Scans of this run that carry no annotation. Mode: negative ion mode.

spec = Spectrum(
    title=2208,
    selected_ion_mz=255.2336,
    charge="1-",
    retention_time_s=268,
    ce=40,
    productMz=[255.170, 255.234, 255.315],
    int=[12, 999, 10]
)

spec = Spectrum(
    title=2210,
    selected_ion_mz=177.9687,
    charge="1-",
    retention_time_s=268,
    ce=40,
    productMz=[59.014],
    int=[999]
)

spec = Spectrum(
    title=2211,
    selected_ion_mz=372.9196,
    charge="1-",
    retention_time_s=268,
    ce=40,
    productMz=[59.014, 100.099, 115.921, 174.935, 194.964, 236.975],
    int=[999, 177, 374, 233, 238, 293]
)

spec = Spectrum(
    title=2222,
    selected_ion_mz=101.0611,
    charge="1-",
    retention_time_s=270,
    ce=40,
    productMz=[57.035, 101.061],
    int=[49, 999]
)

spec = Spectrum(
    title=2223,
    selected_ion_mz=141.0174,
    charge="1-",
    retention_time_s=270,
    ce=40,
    productMz=[59.014, 119.793, 121.934],
    int=[999, 102, 106]
)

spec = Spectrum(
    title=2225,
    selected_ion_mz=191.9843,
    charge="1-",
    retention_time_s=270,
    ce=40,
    productMz=[59.014, 107.927],
    int=[999, 60]
)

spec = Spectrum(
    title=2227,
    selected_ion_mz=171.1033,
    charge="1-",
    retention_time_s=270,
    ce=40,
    productMz=[67.035, 171.103],
    int=[40, 999]
)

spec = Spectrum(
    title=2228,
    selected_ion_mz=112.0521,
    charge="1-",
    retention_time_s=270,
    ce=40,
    productMz=[70.068, 96.968, 107.762, 112.052],
    int=[37, 33, 34, 999]
)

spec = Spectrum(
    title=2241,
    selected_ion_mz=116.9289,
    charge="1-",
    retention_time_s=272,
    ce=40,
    productMz=[99.926, 100.926, 116.929],
    int=[333, 15, 999]
)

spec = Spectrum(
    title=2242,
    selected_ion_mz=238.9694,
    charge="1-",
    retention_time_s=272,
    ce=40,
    productMz=[59.014, 61.018, 116.929, 117.929, 142.926, 176.896, 194.907, 195.907, 211.946, 220.903],
    int=[999, 42, 594, 50, 173, 104, 479, 46, 58, 81]
)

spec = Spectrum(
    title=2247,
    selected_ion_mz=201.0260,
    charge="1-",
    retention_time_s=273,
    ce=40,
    productMz=[59.014, 99.926, 157.036, 158.894, 159.895, 201.026],
    int=[999, 348, 42, 61, 54, 130]
)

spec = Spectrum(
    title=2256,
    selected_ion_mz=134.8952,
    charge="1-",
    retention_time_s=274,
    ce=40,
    productMz=[65.068, 69.965, 73.078, 99.926, 134.895],
    int=[11, 13, 16, 48, 999]
)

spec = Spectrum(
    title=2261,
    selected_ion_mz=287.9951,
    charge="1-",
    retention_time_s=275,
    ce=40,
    productMz=[59.014, 117.012, 227.974, 261.871],
    int=[999, 79, 76, 80]
)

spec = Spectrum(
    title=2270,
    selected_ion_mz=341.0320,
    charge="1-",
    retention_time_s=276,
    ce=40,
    productMz=[161.926, 281.009, 299.024],
    int=[543, 999, 681]
)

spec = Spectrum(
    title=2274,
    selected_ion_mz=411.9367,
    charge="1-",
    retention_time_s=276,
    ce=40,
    productMz=[59.014, 76.989, 99.927, 233.868, 234.976, 235.974, 302.289, 314.254, 361.812, 398.773],
    int=[999, 155, 170, 185, 486, 842, 326, 160, 198, 177]
)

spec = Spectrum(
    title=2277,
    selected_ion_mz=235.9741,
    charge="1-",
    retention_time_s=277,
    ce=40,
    productMz=[59.014, 191.985, 235.974],
    int=[999, 83, 51]
)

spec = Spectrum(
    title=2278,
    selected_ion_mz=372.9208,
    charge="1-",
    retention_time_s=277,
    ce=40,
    productMz=[59.014, 138.047, 174.934, 193.962],
    int=[999, 189, 188, 179]
)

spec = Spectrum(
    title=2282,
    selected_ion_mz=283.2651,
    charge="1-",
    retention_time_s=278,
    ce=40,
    productMz=[283.265, 283.343],
    int=[999, 13]
)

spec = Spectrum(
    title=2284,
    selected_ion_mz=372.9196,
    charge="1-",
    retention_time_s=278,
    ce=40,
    productMz=[53.902, 59.014, 113.920, 159.141],
    int=[169, 999, 175, 186]
)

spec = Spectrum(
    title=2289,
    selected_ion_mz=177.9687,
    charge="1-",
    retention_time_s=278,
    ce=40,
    productMz=[59.014],
    int=[999]
)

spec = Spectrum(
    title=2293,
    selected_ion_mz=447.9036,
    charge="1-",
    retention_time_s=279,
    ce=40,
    productMz=[56.936, 241.770, 302.283, 335.713, 378.239],
    int=[513, 498, 999, 551, 603]
)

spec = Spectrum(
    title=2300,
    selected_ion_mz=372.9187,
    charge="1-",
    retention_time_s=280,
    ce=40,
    productMz=[59.014, 174.934, 190.186, 197.819, 236.973],
    int=[999, 199, 172, 161, 352]
)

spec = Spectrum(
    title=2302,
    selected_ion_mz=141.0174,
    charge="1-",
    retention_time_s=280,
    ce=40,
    productMz=[59.014, 65.039, 119.880],
    int=[999, 98, 121]
)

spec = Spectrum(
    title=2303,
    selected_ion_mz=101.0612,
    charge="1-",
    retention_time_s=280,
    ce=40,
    productMz=[57.034, 101.061],
    int=[38, 999]
)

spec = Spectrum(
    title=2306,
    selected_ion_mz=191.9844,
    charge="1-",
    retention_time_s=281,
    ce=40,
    productMz=[59.014, 107.927],
    int=[999, 65]
)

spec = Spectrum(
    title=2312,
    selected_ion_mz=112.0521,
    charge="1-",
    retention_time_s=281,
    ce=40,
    productMz=[55.798, 60.407, 60.468, 60.478, 80.451, 88.030, 92.014, 92.153, 102.744, 112.052],
    int=[27, 32, 33, 28, 33, 28, 27, 32, 27, 999]
)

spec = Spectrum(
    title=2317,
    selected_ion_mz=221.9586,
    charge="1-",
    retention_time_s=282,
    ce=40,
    productMz=[54.079, 59.014, 177.969, 216.897],
    int=[77, 999, 646, 85]
)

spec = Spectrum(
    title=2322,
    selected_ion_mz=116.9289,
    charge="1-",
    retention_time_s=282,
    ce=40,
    productMz=[99.926, 100.926, 116.929],
    int=[329, 18, 999]
)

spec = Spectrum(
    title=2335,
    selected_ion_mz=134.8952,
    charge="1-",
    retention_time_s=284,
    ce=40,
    productMz=[80.949, 99.926, 134.895],
    int=[9, 56, 999]
)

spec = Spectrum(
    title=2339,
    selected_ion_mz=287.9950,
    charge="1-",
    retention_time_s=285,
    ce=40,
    productMz=[51.941, 59.014, 145.958, 274.748],
    int=[62, 999, 75, 74]
)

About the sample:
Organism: Mus musculus
MS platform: Thermo Q Exactive HF hybrid Orbitrap
Material: anterior cingulate cortex
Genotype: Shank3b knockout
Sample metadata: treatment: KO; chromatography: Reversed phase; Thermo Hypersil GOLD aQ (100 x 2.1mm,1.9um); sample source: Anterior Cingulate Cortex
Study: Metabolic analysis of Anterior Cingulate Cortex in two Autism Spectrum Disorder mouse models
